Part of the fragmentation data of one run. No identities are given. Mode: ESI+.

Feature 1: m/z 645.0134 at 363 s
160.1685 11
190.0909 11
268.0979 47
274.0944 13
315.1325 11
333.1068 11
336.1223 100
337.1230 19
343.1107 15
382.7453 11
394.0037 11
481.1336 11
538.8078 12
551.0348 11

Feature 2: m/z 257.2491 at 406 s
80.9505 17
95.0480 14
98.9753 17
117.9647 21
123.0775 18
130.0633 20
133.0501 14
146.0594 21
147.0665 28
175.0616 100
176.0722 19
186.0537 40
188.0716 35
226.0366 15

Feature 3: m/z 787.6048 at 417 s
104.0359 12
133.0914 11
184.0735 100
342.1874 7
458.7533 8
522.0254 7
560.7932 9
593.4926 7
599.1867 10
603.1199 9
605.5460 9
605.5828 9
640.9583 8
687.9901 7

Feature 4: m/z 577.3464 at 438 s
86.0966 11
192.1077 13
205.1159 11
237.2172 11
284.2371 10
287.0154 13
300.1963 12
301.1418 100
302.1439 17
302.2007 11
319.0614 10
377.8297 11
394.9866 13
396.3389 12

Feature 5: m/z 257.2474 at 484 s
86.9973 11
104.0481 23
114.9700 14
128.0468 12
130.0668 11
132.0569 12
141.8846 12
146.0604 47
147.0681 52
170.0622 12
175.0624 100
188.0707 29
189.0729 18
203.0942 13

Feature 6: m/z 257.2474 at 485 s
130.0588 10
133.0535 19
146.0627 30
147.0674 24
158.0574 9
161.0479 9
175.0642 100
175.9456 10
186.0573 16
188.0694 17
188.0956 9
189.0838 9
200.0687 11
202.0954 13

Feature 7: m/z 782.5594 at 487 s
124.9947 9
146.9872 9
184.0745 100
264.2621 12
578.5132 12
598.6420 10
599.5029 8
639.4143 10
641.5876 8
687.6358 10
721.4868 10
725.5557 16
780.5513 13
780.5933 11

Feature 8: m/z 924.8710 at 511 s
127.0387 5
175.0318 4
246.0732 4
351.2445 4
570.2142 5
590.9818 5
593.2565 4
644.0195 5
778.5949 4
809.6494 4
830.3690 4
922.0141 100
922.2045 4
923.0090 30

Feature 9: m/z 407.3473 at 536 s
80.9470 10
94.0718 13
95.0867 12
172.1196 17
184.0732 100
185.0755 20
185.1059 11
219.1710 14
262.2527 11
264.2668 34
265.2747 13
269.2260 11
405.1916 12
405.3417 18

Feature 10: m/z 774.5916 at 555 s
125.0014 11
145.8231 14
147.9866 10
184.0731 100
186.0862 11
204.0897 10
241.0661 12
252.2749 10
264.2722 15
289.1751 11
334.2981 10
341.3091 10
631.5445 18
670.5259 11

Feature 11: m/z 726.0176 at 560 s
117.0944 12
149.1302 12
175.1351 17
184.0752 20
210.1170 12
215.1552 14
231.1609 13
628.5243 19
628.5728 14
663.4598 17
685.4332 100
685.5519 12
686.4371 41
724.3671 12

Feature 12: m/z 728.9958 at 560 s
104.9421 5
184.0728 100
185.0774 11
185.1221 6
186.1247 6
215.1402 6
244.1592 6
415.3397 7
591.5394 6
685.4338 20
686.4411 12
687.4390 6
726.5391 6
728.9994 5

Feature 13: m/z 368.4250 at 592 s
110.1009 10
114.0933 9
124.9968 10
165.0504 11
182.1587 10
184.0740 14
197.0907 15
214.0742 10
220.1783 10
264.2642 12
309.1584 9
324.3293 17
325.3233 11
368.4238 100

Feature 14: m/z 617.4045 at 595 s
87.0436 40
99.0762 39
101.0607 48
171.1326 45
172.0570 43
175.0949 39
191.8546 40
273.2067 38
279.2435 35
349.2505 43
454.2089 43
614.3804 36
615.5778 100
617.4112 89

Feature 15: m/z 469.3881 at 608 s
196.1350 12
199.0046 11
223.1412 15
243.0084 14
280.2269 14
295.1451 14
302.9897 13
309.1101 13
393.2037 12
422.3945 12
426.8060 12
467.2482 14
467.3728 13
469.3878 100

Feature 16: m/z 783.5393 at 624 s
87.0436 53
159.0685 26
184.0757 64
200.1210 100
203.1282 44
203.1564 24
229.1394 28
261.1618 33
262.1776 35
393.2387 24
429.2838 23
617.5061 35
618.5049 33
647.5928 23

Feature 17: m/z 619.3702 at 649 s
264.2699 37
329.9615 19
331.9561 18
393.9665 28
413.9745 20
415.9786 17
455.9889 16
475.9940 23
477.9904 31
540.0073 66
558.0131 28
559.5694 15
617.3646 16
619.3628 100

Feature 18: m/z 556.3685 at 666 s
121.9862 89
127.1487 73
191.9016 75
199.1421 100
206.1454 95
220.9582 82
249.1326 84
274.2496 73
327.3459 82
391.1608 73
553.3044 73
553.3635 72
553.8578 78
554.3585 71

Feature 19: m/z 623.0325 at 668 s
264.2658 26
289.9414 19
291.9422 23
311.9510 20
393.9725 30
455.9895 22
475.9989 20
477.9892 63
540.0032 81
558.0214 24
619.3667 26
620.3978 19
621.4164 19
623.0308 100

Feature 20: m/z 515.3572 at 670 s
155.0159 21
162.0840 19
241.1837 19
245.1514 19
282.2539 20
283.2801 17
369.2671 18
403.3954 22
430.1267 21
430.7825 19
473.2748 20
512.4868 22
513.3618 18
515.3566 100

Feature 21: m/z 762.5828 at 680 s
87.0434 30
159.1333 13
184.0737 100
200.1214 16
252.8792 16
311.2164 15
437.1951 13
481.7997 13
538.3312 15
610.0159 14
641.5164 19
650.4779 15
651.4645 13
762.5808 48

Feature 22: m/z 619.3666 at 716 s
105.9855 28
264.2850 32
280.2672 26
353.9615 28
416.9507 26
475.9970 42
477.9901 26
504.7047 24
520.0162 25
540.0070 73
594.7485 26
605.5740 26
613.3276 26
619.3682 100

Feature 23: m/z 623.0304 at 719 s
353.9434 19
393.9676 28
413.9825 18
415.9763 23
455.9871 42
475.9946 39
477.9919 32
494.0078 23
540.0059 100
558.0137 40
619.3784 27
619.4662 18
620.3773 39
623.0367 77

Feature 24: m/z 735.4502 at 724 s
140.9721 15
161.0201 17
184.0735 56
299.9454 16
371.1294 20
385.1451 16
406.3350 16
412.8684 21
529.3268 19
570.9362 19
593.5284 19
609.4341 14
667.5082 15
735.4498 100

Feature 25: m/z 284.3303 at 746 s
146.0617 74
162.0510 33
174.0579 77
175.0626 49
186.0557 79
187.0615 43
188.0685 100
189.0757 30
197.0800 29
200.0677 29
201.0767 29
219.9605 38
226.0936 30
284.3311 56

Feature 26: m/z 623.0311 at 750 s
99.9924 27
125.9923 28
282.2768 29
413.9810 41
455.9904 33
475.9882 31
477.9859 64
540.0056 59
540.9995 35
558.0189 63
620.2691 28
620.3658 35
621.5121 30
623.0397 100

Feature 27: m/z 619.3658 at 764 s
168.0058 20
214.1241 21
216.9254 18
280.9328 21
331.9552 18
415.9748 31
455.9834 19
476.0013 25
477.9939 40
478.9938 22
494.0168 17
540.0110 32
558.0101 32
619.3670 100

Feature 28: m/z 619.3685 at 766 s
90.9765 29
229.9212 24
309.3870 31
333.0029 34
344.7932 25
415.9744 30
455.9783 32
540.0069 70
540.0954 28
558.0193 53
574.3587 40
616.5917 39
617.6190 25
619.3688 100

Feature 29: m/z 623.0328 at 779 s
143.0685 22
197.0799 22
216.9196 34
351.9593 29
393.9664 45
395.9676 31
416.9699 25
455.9774 27
475.9808 28
477.9930 23
540.0069 100
615.3222 23
619.3792 30
623.0375 71

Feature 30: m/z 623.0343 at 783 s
107.9675 26
162.0208 25
190.9308 32
264.2652 36
274.9283 24
311.2915 27
321.9057 24
329.3992 26
475.9994 27
477.9861 94
540.0068 100
558.0165 77
619.3572 30
623.0358 98

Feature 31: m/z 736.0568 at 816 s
115.0385 24
131.0058 21
169.7959 14
216.9224 17
223.0489 15
250.9491 14
304.8537 14
377.0191 15
556.4001 24
578.4937 13
604.8001 17
622.0331 21
644.0123 100
645.0142 13

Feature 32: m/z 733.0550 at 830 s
115.0355 15
167.0151 5
223.0429 6
234.0196 9
352.9340 6
377.0112 6
475.3649 7
521.8297 7
524.8173 5
592.8821 6
622.0322 15
644.0095 100
645.5809 7
672.8129 6

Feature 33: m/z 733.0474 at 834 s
115.0400 12
379.8533 10
392.6947 10
397.0199 9
399.0425 8
414.2624 8
447.3502 10
584.2160 8
589.2719 8
621.7879 8
623.0412 11
644.0075 100
644.0781 8
645.0134 10

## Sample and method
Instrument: maXis
Study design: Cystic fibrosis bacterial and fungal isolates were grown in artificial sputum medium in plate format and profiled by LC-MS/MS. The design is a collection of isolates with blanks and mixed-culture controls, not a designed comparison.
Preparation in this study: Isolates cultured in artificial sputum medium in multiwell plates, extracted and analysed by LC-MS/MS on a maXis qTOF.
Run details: run type: pooled QC
Project: CF Strains ASM Media
